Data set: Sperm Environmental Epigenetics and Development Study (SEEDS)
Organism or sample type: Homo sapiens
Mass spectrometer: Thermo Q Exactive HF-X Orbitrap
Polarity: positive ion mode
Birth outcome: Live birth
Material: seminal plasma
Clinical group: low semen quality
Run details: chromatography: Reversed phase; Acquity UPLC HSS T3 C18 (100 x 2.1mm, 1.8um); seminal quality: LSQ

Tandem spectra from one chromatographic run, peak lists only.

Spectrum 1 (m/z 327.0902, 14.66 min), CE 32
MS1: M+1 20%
{(327.0895, 100),(317.1085, 6),(313.2031, 6),(299.1023, 9),(289.0753, 11),(271.0666, 11),(210.0207, 6),(209.0509, 5),(192.0107, 9),(174.9915, 24),(98.9842, 87),(84.9599, 48),(82.9452, 4),(80.9479, 19)}

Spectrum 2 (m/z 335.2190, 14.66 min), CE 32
{(335.2206, 100),(331.7149, 3),(308.8048, 2),(303.2273, 2),(303.1404, 5),(292.7401, 2),(275.7786, 2),(275.1497, 4),(216.8772, 3),(91.0542, 7),(84.9606, 3),(80.9474, 3)}

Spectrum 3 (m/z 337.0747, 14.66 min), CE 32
{(322.9322, 18),(308.9788, 45),(308.8973, 19),(290.9660, 50),(258.8631, 21),(242.9046, 18),(220.8859, 58),(218.8680, 100),(216.8883, 17),(208.8849, 25),(202.8727, 58),(201.8664, 23),(190.8728, 19),(80.9480, 15)}

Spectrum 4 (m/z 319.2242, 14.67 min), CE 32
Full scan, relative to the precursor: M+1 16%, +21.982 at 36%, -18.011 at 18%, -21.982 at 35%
{(319.2287, 100),(304.9391, 29),(287.1538, 12),(234.9000, 12),(221.8840, 11),(220.8840, 95),(219.8739, 18),(218.8682, 67),(203.8779, 16),(202.8730, 52),(201.8648, 16),(84.9371, 14),(67.9348, 11),(51.9403, 9)}

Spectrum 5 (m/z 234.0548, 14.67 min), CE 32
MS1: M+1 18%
{(220.0284, 12),(202.0478, 54),(174.0523, 38),(165.9911, 16),(158.9754, 11),(145.0496, 100),(144.9583, 11),(142.9797, 16),(102.9477, 13),(90.9477, 22),(84.9600, 14),(80.9476, 10),(72.9370, 19),(55.9345, 16)}

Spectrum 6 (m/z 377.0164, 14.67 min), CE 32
{(349.4044, 68),(340.3992, 39),(299.0589, 78),(296.9583, 62),(257.2121, 90),(202.8703, 34),(194.9816, 100),(166.9854, 48),(80.9481, 33),(57.0709, 30),(53.9974, 26)}

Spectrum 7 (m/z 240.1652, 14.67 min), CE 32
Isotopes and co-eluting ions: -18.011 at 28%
{(240.1650, 100),(226.0483, 9),(226.0013, 4),(211.9865, 7),(208.9852, 6),(207.9870, 4),(198.9279, 4),(182.9611, 5),(181.9151, 7),(105.0339, 16),(99.0803, 13),(84.9597, 6),(80.9477, 6),(55.9350, 4)}

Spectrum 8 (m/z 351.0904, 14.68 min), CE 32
{(351.0907, 100),(322.9548, 51),(319.2254, 7),(304.9432, 36),(274.9793, 12),(272.9823, 6),(258.8630, 6),(230.8693, 5),(220.8846, 32),(218.8682, 40),(203.8792, 6),(202.8740, 36),(201.8661, 9),(80.9479, 7)}

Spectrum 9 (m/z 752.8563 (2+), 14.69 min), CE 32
{(874.7750, 9),(814.7670, 12),(757.8568, 10),(711.8134, 12),(653.7881, 9),(599.8911, 24),(598.8929, 100),(596.8875, 15),(584.8873, 9),(552.8635, 13),(453.9281, 10),(439.9157, 49),(380.7227, 10),(297.8187, 13)}

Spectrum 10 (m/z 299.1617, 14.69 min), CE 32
{(285.0305, 98),(283.0458, 56),(271.8613, 46),(270.8181, 73),(255.8597, 100),(252.8943, 48),(199.0714, 73),(101.0958, 36),(93.9672, 32),(80.9480, 55),(57.0701, 63),(57.0309, 33)}

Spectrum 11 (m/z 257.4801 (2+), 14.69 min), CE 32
{(243.9302, 30),(242.9353, 100),(230.0270, 32),(227.9522, 29),(227.4532, 64),(211.9636, 34),(200.0138, 47),(197.9573, 44),(197.0116, 31),(186.9342, 26),(145.9676, 31),(84.9598, 63),(82.9453, 31),(80.9482, 65)}

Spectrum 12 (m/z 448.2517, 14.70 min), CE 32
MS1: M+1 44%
{(312.9588, 43),(175.7970, 47),(131.0862, 54),(122.0280, 100),(117.0690, 38),(80.9478, 67)}

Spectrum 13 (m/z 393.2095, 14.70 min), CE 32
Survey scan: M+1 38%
{(393.2065, 100),(385.6622, 4),(266.9861, 4),(80.9475, 8)}

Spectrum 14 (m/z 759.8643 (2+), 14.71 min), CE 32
{(920.8409, 10),(757.8679, 24),(612.8979, 8),(600.8887, 8),(599.8923, 31),(598.8912, 100),(597.9056, 8),(596.8981, 18),(584.9030, 10),(453.9316, 11),(440.9165, 8),(439.9155, 36),(435.9231, 11),(405.8765, 11)}

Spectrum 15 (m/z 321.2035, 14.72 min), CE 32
{(306.9423, 21),(289.1782, 36),(261.1484, 18),(222.8818, 18),(221.0550, 36),(206.8884, 17),(204.8712, 21),(203.0473, 23),(202.8693, 12),(157.9286, 14),(146.9814, 100),(80.9479, 21)}

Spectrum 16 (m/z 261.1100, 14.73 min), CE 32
{(247.0515, 43),(246.9530, 18),(233.1078, 20),(220.8788, 21),(218.8680, 21),(214.9672, 21),(214.9243, 29),(201.0452, 38),(169.9260, 18),(153.0242, 47),(135.0128, 100),(102.9475, 18),(84.9593, 21),(80.9482, 21)}

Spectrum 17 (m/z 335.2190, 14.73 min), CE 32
{(335.2211, 100),(299.2003, 3),(219.1742, 3),(171.0728, 2),(91.0549, 2),(80.9483, 3)}

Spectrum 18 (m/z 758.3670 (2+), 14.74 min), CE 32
{(917.8546, 14),(916.8442, 28),(771.8840, 12),(755.8664, 12),(612.9011, 20),(599.8915, 23),(598.8913, 100),(596.8983, 33),(594.8965, 15),(584.9130, 11),(453.9319, 14),(439.9145, 36),(435.9227, 13),(405.8756, 14)}

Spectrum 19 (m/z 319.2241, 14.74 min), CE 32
{(319.2269, 100),(304.9400, 19),(301.1462, 11),(234.8993, 6),(220.8839, 60),(219.8726, 12),(218.8681, 39),(216.8916, 6),(203.8799, 9),(202.8736, 35),(201.8673, 9),(91.0546, 5),(84.9380, 7),(67.9350, 7)}

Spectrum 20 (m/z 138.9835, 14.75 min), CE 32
{(113.6216, 100),(83.9342, 98),(74.6659, 100)}

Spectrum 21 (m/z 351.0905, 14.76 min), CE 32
{(351.0916, 100),(322.9549, 72),(319.2247, 14),(304.9416, 42),(286.9309, 8),(274.9791, 14),(258.8611, 7),(230.8682, 7),(220.8843, 42),(218.8683, 44),(202.8738, 41),(201.8665, 8),(200.8569, 6),(84.9378, 8)}

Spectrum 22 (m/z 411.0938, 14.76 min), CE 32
{(411.0937, 100),(396.0657, 1),(268.0487, 1),(80.9475, 1)}

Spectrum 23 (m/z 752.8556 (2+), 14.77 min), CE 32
{(814.7637, 10),(599.8900, 40),(598.8932, 100),(596.9105, 12),(584.9005, 10),(453.9194, 12),(440.9186, 21),(439.9142, 74),(435.9190, 12),(405.8724, 10),(397.9038, 12),(297.8132, 11),(291.8112, 11),(279.8046, 13)}

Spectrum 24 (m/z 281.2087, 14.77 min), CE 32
{(267.0002, 77),(238.8952, 65),(226.8900, 53),(208.8833, 61),(202.8931, 54),(180.8878, 100),(165.0912, 72),(121.1017, 56),(109.1013, 58),(95.0853, 62),(84.9597, 75),(81.0700, 64),(80.9480, 81),(57.0703, 62)}

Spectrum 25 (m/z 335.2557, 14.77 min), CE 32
{(320.9249, 65),(317.2067, 69),(303.2278, 93),(303.1436, 100),(288.9696, 70),(216.8763, 52),(91.0542, 96)}

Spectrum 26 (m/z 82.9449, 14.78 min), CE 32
{(56.0497, 100),(55.0547, 87)}

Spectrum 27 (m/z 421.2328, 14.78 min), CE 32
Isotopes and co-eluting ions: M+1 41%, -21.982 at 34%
{(321.1448, 100),(221.0543, 32),(146.9819, 85),(80.9475, 23)}

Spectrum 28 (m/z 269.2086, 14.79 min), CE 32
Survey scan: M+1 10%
{(269.2086, 100),(255.9697, 1),(233.0685, 1),(228.9459, 1),(222.9003, 1),(210.9353, 2),(108.9592, 1),(84.9598, 1),(80.9474, 1)}

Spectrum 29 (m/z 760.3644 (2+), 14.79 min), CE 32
{(921.8218, 7),(920.8392, 9),(757.8671, 23),(612.8875, 7),(600.8909, 11),(599.8924, 36),(598.8912, 100),(596.8982, 8),(584.8995, 8),(453.9266, 11),(440.9194, 8),(439.9156, 34),(435.9205, 9),(405.8726, 9)}

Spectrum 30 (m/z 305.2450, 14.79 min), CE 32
{(305.2425, 92),(290.9610, 26),(276.8526, 15),(242.9042, 11),(234.8992, 19),(221.8843, 13),(220.8838, 100),(219.8746, 29),(218.8688, 82),(216.8898, 12),(203.8785, 23),(202.8733, 59),(201.8659, 24),(67.9350, 25)}
